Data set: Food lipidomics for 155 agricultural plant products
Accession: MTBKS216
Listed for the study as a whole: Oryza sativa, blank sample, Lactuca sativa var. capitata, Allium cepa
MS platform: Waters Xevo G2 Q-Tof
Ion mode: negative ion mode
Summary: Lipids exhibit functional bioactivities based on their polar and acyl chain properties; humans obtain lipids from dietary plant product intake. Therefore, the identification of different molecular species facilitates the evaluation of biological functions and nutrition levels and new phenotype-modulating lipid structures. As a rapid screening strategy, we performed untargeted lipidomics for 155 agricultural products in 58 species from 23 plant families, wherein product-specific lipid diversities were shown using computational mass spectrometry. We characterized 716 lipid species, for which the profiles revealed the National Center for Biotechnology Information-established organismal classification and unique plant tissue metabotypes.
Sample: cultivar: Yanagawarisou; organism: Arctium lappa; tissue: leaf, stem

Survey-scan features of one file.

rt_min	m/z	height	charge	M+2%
5.91	951.525	2.2e2	-	-
5.93	694.640	5.9e2	-	-
5.93	938.540	4.9e2	1	-
5.93	320.721	2.5e2	-	-
5.94	731.629	4.7e2	-	-
5.94	123.055	1.8e2	-	-
5.96	935.638	5.4e2	-	-
5.96	561.483	2.4e2	-	-
5.96	953.539	1.6e2	-	-
5.96	127.050	1.5e2	-	-
5.97	520.525	5.5e2	-	-
5.97	926.683	3.2e2	1	-
5.99	651.513	3.6e2	-	-
5.99	158.971	2.6e2	-	-
5.99	921.703	2.3e2	-	-
5.99	979.762	2.2e2	-	-
6.00	952.518	2.2e2	-	-
6.00	895.616	1.8e2	-	-
6.02	845.651	5.8e2	-	-
6.02	852.627	2.5e2	-	-
6.06	938.534	5.1e2	-	-
6.08	148.051	1.8e2	-	-
6.09	120.054	1.6e2	-	-
6.10	559.478	6.7e2	-	-
6.10	704.614	2.6e2	-	-
6.10	137.008	1.8e2	-	-
6.10	162.840	1.5e2	-	-
6.12	693.444	4.9e2	-	-
6.12	1081.771	4.1e2	-	-
6.13	1082.750	2.8e2	-	-
6.13	613.525	2.8e2	-	-
6.13	106.040	1.6e2	-	-
6.14	545.485	5.9e2	-	-
6.14	884.660	1.7e2	-	-
6.14	873.697	1.7e2	-	-
6.14	1004.767	4.8e2	-	-
6.15	724.657	5.1e2	-	-
6.15	652.514	4.5e2	-	-
6.15	180.841	4.3e2	-	-
6.15	725.644	3.6e2	-	-
6.15	519.511	3.1e2	-	-
6.15	901.687	2.7e2	-	-
6.15	693.453	4.2e2	1	-
6.15	797.671	2.4e2	-	-
6.15	748.603	2.4e2	-	-
6.17	876.657	5.6e2	-	-
6.17	1005.758	3.6e2	-	-
6.17	559.470	2.4e2	-	-
6.17	741.637	2.1e2	-	-
6.18	144.880	4.3e2	-	-
6.18	938.547	3.3e2	-	-
6.18	833.511	2.9e2	-	-
6.18	911.625	2.6e2	-	-
6.19	873.677	2.4e2	-	-
6.20	756.667	5.4e2	-	-
6.20	585.501	2.2e2	-	-
6.20	1582.066	2.0e2	-	-
6.20	100.935	1.7e2	-	-
6.21	793.679	3.5e2	-	-
6.21	563.508	2.3e2	-	-
6.21	137.011	1.9e2	-	-
6.21	935.703	5.4e2	-	-
6.21	792.682	2.9e2	-	-
6.21	762.591	2.8e2	-	-
6.21	962.730	2.4e2	-	-
6.21	766.628	1.8e2	-	-
6.21	997.714	1.5e2	-	-
6.22	851.639	6.4e2	1	-
6.22	897.689	3.4e2	-	-
6.22	761.582	2.7e2	-	-
6.22	828.621	1.8e2	-	-
6.22	136.051	1.7e2	-	-
6.22	696.469	5.1e2	-	-
6.22	862.674	1.9e2	-	-
6.22	756.652	4.1e2	-	-
6.22	938.533	3.5e2	-	-
6.22	320.721	3.3e2	-	-
6.23	868.623	4.9e2	-	-
6.23	962.751	3.3e2	-	-
6.23	602.518	2.3e2	-	-
6.23	833.532	2.0e2	-	-
6.23	992.743	2.2e2	-	-
6.23	1089.706	1.5e2	-	-
6.24	109.038	5.6e2	-	-
6.24	898.735	5.6e2	-	-
6.24	507.471	3.6e2	-	-
6.24	901.675	1.9e2	-	-
6.24	669.448	4.2e2	-	-
6.24	897.670	2.9e2	-	-
6.24	937.708	2.5e2	-	-
6.24	563.502	3.8e2	-	-
6.24	199.804	2.4e2	-	-
6.24	142.883	2.2e2	-	-
6.25	887.687	6.5e2	-	-
6.25	514.499	3.1e2	-	-
6.25	940.533	1.8e2	-	-
6.25	889.675	1.6e2	-	-
6.25	915.686	4.0e2	-	-
6.25	146.876	2.7e2	-	-
6.25	938.638	2.3e2	-	-
6.25	124.050	1.9e2	-	-
6.25	127.052	1.6e2	-	-
6.26	944.735	6.8e2	-	-
6.26	699.484	1.5e2	-	-
6.27	564.506	1.7e2	-	-
6.27	826.569	4.3e2	-	-
6.27	134.035	2.0e2	-	-
6.27	898.726	1.9e2	-	-
6.27	852.639	1.9e2	1	-
6.27	322.713	1.8e2	-	-
6.29	322.724	1.9e2	-	-
6.29	915.686	6.3e2	-	-
6.29	142.879	1.8e2	-	-
6.30	453.465	3.6e2	-	-
6.30	826.634	3.3e2	-	-
6.30	160.841	1.6e2	-	-
6.31	937.656	2.3e2	-	-
6.32	916.672	6.0e2	-	-
6.32	672.471	4.9e2	-	-
6.32	842.598	1.5e2	-	-
6.32	106.036	2.0e2	-	-
6.33	592.534	3.1e2	-	-
6.33	142.885	3.0e2	-	-
6.33	199.807	2.0e2	-	-
6.34	1058.760	6.1e2	1	-
6.34	829.655	2.8e2	-	-
6.34	711.665	2.2e2	-	-
6.34	694.449	4.1e2	-	-
6.34	124.051	2.1e2	-	-
6.35	669.439	5.3e2	-	-
6.35	195.811	4.2e2	-	-
6.35	1441.907	3.2e2	-	-
6.35	726.657	2.3e2	-	-
6.35	904.656	2.1e2	-	-
6.35	485.280	1.9e2	-	-
6.35	710.672	5.2e2	-	-
6.35	547.540	2.4e2	-	-
6.36	197.807	4.7e2	-	-
6.36	685.572	3.5e2	-	-
6.36	106.041	3.3e2	-	-
6.36	764.618	2.9e2	-	-
6.36	144.881	2.8e2	-	-
6.36	1558.062	2.5e2	-	-
6.36	136.052	1.8e2	-	-
6.36	569.496	4.1e2	-	-
6.36	599.501	2.4e2	-	-
6.36	758.683	2.3e2	-	-
6.36	137.008	2.3e2	-	-
6.36	1056.769	1.6e2	-	-
6.37	591.535	6.6e2	-	-
6.37	748.640	6.3e2	1	-
6.37	669.584	5.4e2	-	-
6.37	824.626	1.8e2	-	-
6.37	937.547	4.5e2	-	-
6.37	107.020	4.4e2	-	-
6.37	144.886	2.3e2	-	-
6.37	523.511	6.6e2	-	-
6.37	623.591	6.1e2	-	-
6.37	747.652	5.4e2	-	-
6.37	1083.759	3.0e2	-	-
6.38	757.672	5.0e2	-	-
6.38	557.487	2.7e2	-	-
6.38	719.539	1.7e2	-	-
6.39	148.052	2.5e2	-	-
6.39	123.053	2.0e2	-	-
6.39	576.502	1.7e2	-	-
6.39	755.637	5.8e2	-	-
6.39	1084.773	3.3e2	-	-
6.39	320.711	2.1e2	-	-
6.40	1559.048	3.4e2	-	-
6.40	1442.930	2.9e2	-	-
6.40	1074.750	2.6e2	-	-
6.40	187.943	2.2e2	-	-
6.41	729.643	3.5e2	-	-
6.41	769.428	2.7e2	-	-
6.41	670.449	2.6e2	-	-
6.42	1069.763	2.3e2	-	-
6.42	731.633	3.2e2	-	-
6.42	110.033	1.7e2	-	-
6.43	1105.735	3.9e2	-	-
6.43	1073.746	3.5e2	-	-
6.43	124.053	2.7e2	-	-
6.43	1125.726	1.7e2	-	-
6.43	786.682	1.5e2	-	-
6.43	517.473	2.6e2	-	-
6.44	730.635	3.6e2	-	-
6.44	790.632	3.6e2	-	-
6.44	1041.729	2.8e2	-	-
6.44	1074.769	2.6e2	-	-
6.44	1091.749	1.8e2	-	-
6.44	696.470	3.9e2	-	-
6.44	100.932	3.6e2	-	-
6.44	1069.745	2.7e2	-	-
6.44	758.653	1.9e2	-	-
6.45	937.545	4.0e2	-	-
6.45	122.034	3.2e2	-	-
6.45	158.974	2.6e2	-	-
6.45	827.559	2.5e2	-	-
6.45	623.586	2.3e2	-	-
6.45	697.479	3.9e2	-	-
